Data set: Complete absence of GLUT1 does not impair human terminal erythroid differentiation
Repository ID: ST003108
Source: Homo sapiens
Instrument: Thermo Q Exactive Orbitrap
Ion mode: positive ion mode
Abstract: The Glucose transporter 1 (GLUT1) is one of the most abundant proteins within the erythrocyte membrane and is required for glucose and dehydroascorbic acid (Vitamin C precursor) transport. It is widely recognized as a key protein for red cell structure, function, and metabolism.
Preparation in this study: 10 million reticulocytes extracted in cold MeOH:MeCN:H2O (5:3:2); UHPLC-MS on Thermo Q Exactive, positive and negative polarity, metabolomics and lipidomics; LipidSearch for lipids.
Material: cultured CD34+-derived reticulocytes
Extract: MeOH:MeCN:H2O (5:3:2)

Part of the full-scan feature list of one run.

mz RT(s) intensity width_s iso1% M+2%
110.5220 167 2.0e4 4 - -
407.3522 167 1.8e4 4 - -
561.5038 167 1.6e4 8 - -
393.3468 167 1.0e4 5 - -
786.6533 167 8.1e3 32 - -
759.6357 167 7.6e3 8 - -
856.5813 167 7.5e3 19 - -
632.4719 167 6.6e3 3 - -
117.1025 167 6.5e3 31 - -
73.0292 167 6.1e3 7 - -
480.1564 167 6.0e3 9 - -
99.5127 167 1.8e4 48 - -
628.4986 167 1.4e4 4 - -
177.0769 167 8.4e3 4 - -
82.0658 167 8.2e3 15 - -
129.0659 167 7.7e3 4 - -
139.0737 167 7.5e3 6 - -
115.5739 167 7.3e3 24 - -
433.3399 167 7.2e3 4 - -
343.1311 167 7.0e3 9 - -
424.3627 167 6.4e3 5 - -
123.0667 167 6.1e3 3 - -
380.3363 167 5.5e3 4 - -
137.1073 167 5.4e3 5 - -
103.0870 167 5.0e3 3 - -
137.9641 168 6.7e3 24 - -
633.4535 168 6.2e3 3 - -
282.2787 168 1.1e5 3 20 -
584.4721 168 3.1e4 5 38 -
150.1025 168 2.1e4 18 - -
167.1290 168 2.0e4 14 - -
152.1181 168 2.0e4 12 - -
125.1074 168 2.0e4 15 - -
169.1446 168 1.0e4 21 - -
127.1060 168 7.2e3 3 - -
178.1085 168 6.4e3 5 - -
228.2319 169 2.1e4 3 - -
418.7473 169 1.5e4 23 - -
194.1399 169 1.2e4 18 - -
99.0139 169 7.5e3 3 - -
496.4200 170 7.8e4 4 28 -
540.4462 170 4.8e4 5 38 -
589.4279 170 1.2e4 3 - -
131.5335 170 1.1e4 50 - -
332.3306 170 5.9e3 5 - -
457.3492 170 1.2e5 4 28 -
501.3754 170 4.5e4 4 28 -
754.5693 170 3.3e4 46 48 -
76.0401 170 2.5e4 4 - -
110.5220 170 2.4e4 3 - -
810.4999 170 1.6e4 18 61 -
524.4512 170 1.0e4 3 - -
805.0513 170 9.6e3 19 - -
239.1487 170 8.3e3 3 - -
468.3890 170 8.3e3 18 - -
118.0654 170 7.2e3 9 - -
102.0747 170 7.0e3 19 - -
798.6279 170 6.9e3 14 - -
837.6774 170 6.0e3 3 - -
87.0047 170 5.8e3 6 - -
766.5368 171 2.7e5 15 50 -
724.5262 171 1.3e5 17 43 -
408.3677 171 1.2e5 4 24 -
413.3231 171 1.1e5 4 26 -
716.5214 171 8.7e4 18 47 -
788.5190 171 8.4e4 18 50 -
452.3939 171 8.2e4 4 27 -
436.3991 171 4.3e4 4 22 -
391.3412 171 3.6e4 4 21 -
195.1226 171 2.3e4 5 - -
545.4016 171 1.9e4 5 - -
747.5120 171 1.7e4 20 - -
480.4252 171 1.5e4 4 - -
872.5355 171 1.3e4 25 - -
381.3290 171 7.5e3 38 - -
781.5907 171 7.3e3 21 - -
171.0993 171 7.0e3 6 - -
650.4378 171 6.7e3 3 - -
435.3676 171 6.4e3 3 - -
165.9909 171 6.1e3 26 - -
628.1936 171 5.9e3 10 - -
369.2971 172 1.3e5 5 21 -
364.3415 172 5.2e4 5 22 -
151.0968 172 4.3e4 5 - -
392.3728 172 3.4e4 5 20 -
347.3151 172 2.0e4 5 - -
672.5241 172 1.2e4 3 - -
419.2492 172 8.8e3 17 - -
121.0762 172 5.7e3 7 - -
354.3358 172 1.6e4 2 - -
376.3180 172 1.5e4 2 - -
177.1133 172 1.2e4 21 - -
348.3468 172 1.1e4 4 - -
77.9995 172 8.8e3 24 - -
325.2708 173 5.2e4 5 21 -
117.1389 173 7.5e3 28 - -
163.0977 173 1.0e5 8 9 -
520.3391 173 7.4e4 7 32 -
205.0170 173 2.9e4 36 - -
542.3210 173 2.0e4 7 31 -
114.1029 173 1.6e4 16 - -
107.0707 173 1.0e4 4 - -
68.9943 173 6.5e3 4 - -
172.1524 173 6.4e3 19 - -
179.0926 174 1.8e5 16 10 -
122.0715 174 9.2e4 20 - -
89.5073 174 5.4e4 25 - -
136.0869 174 5.2e4 18 - -
124.0507 174 4.1e4 16 - -
137.0821 174 3.8e4 16 - -
138.0661 174 3.4e4 16 - -
746.5085 174 3.3e4 39 - -
161.0821 174 3.1e4 18 - -
110.5221 174 2.4e4 4 - -
135.0791 174 2.2e4 5 - -
134.0712 174 1.6e4 23 - -
108.0560 174 1.6e4 24 - -
197.1031 174 1.5e4 23 - -
175.0979 174 1.5e4 12 - -
154.0974 174 1.3e4 18 - -
202.1086 174 1.0e4 28 - -
200.0929 174 1.0e4 12 - -
177.0770 174 9.0e3 8 - -
167.0927 174 8.3e3 3 - -
410.7318 174 8.2e3 4 - -
190.0713 174 6.4e3 18 - -
622.4431 174 6.1e3 7 - -
174.0899 174 6.0e3 3 - -
135.0665 174 1.2e4 15 - -
352.3570 174 5.8e3 3 - -
355.3314 175 5.8e4 3 21 -
377.3135 175 5.4e4 3 22 -
154.9901 175 5.0e4 32 - -
270.2788 175 1.3e4 2 - -
400.3892 175 1.2e4 3 - -
139.1229 175 8.6e3 19 - -
473.3444 175 7.8e3 15 - -
169.9772 175 6.7e3 5 - -
129.1024 175 6.5e3 6 - -
178.1086 175 6.4e3 6 - -
367.3355 175 1.8e4 7 - -
512.4153 175 8.1e3 7 - -
179.1290 175 8.0e3 8 - -
192.1242 175 7.8e3 5 - -
433.2977 175 6.6e3 8 - -
118.0654 175 6.4e3 20 - -
100.5104 176 6.8e3 19 - -
98.5125 176 1.2e5 35 - -
111.0206 176 7.6e4 69 - -
109.0227 176 2.2e4 32 - -
141.9585 176 2.2e4 41 - -
726.5327 176 1.5e4 16 - -
228.1957 176 1.2e4 3 - -
315.1671 176 8.5e3 24 - -
68.9943 176 7.5e3 11 - -
137.0248 176 6.9e3 21 - -
760.4879 176 5.5e3 10 - -
257.1356 177 6.6e3 20 - -
716.4677 177 6.5e3 2 - -
128.1071 177 5.9e3 14 - -
72.0690 177 2.6e5 2 - -
140.0817 177 2.6e5 20 - -
111.0920 177 1.3e5 18 7 -
123.0793 177 1.1e5 2 - -
87.0923 177 9.6e4 6 - -
112.0872 177 9.3e4 19 - -
126.1027 177 8.8e4 9 - -
98.0718 177 7.6e4 7 - -
110.0716 177 7.5e4 16 - -
82.0533 177 7.2e4 2 - -
95.0609 177 6.4e4 3 - -
128.1183 177 4.7e4 16 - -
153.1133 177 4.7e4 18 - -
113.9640 177 4.4e4 37 - -
96.0562 177 4.4e4 4 - -
68.0504 177 4.0e4 3 - -
109.0764 177 3.9e4 20 - -
70.0660 177 3.1e4 7 - -
138.1025 177 2.9e4 14 - -
96.0687 177 2.6e4 4 - -
121.0636 177 2.5e4 5 - -
112.0509 177 2.4e4 5 - -
112.0635 177 1.4e4 2 - -
84.0563 177 1.4e4 16 - -
122.9642 177 1.4e4 24 - -
94.0531 177 1.3e4 3 - -
79.0298 177 1.3e4 2 - -
97.0401 177 9.4e3 21 - -
139.0738 177 9.3e3 6 - -
115.0869 177 7.3e3 21 - -
130.0975 177 6.4e3 3 - -
110.5221 178 3.6e4 4 - -
112.0183 178 3.3e4 52 - -
115.0505 178 1.3e4 16 - -
165.0770 178 1.1e4 21 - -
129.0660 178 8.4e3 7 - -
555.1760 178 7.4e3 10 - -
326.2838 178 1.7e4 5 32 -
749.5303 178 9.8e3 20 - -
111.5222 178 7.2e3 16 - -
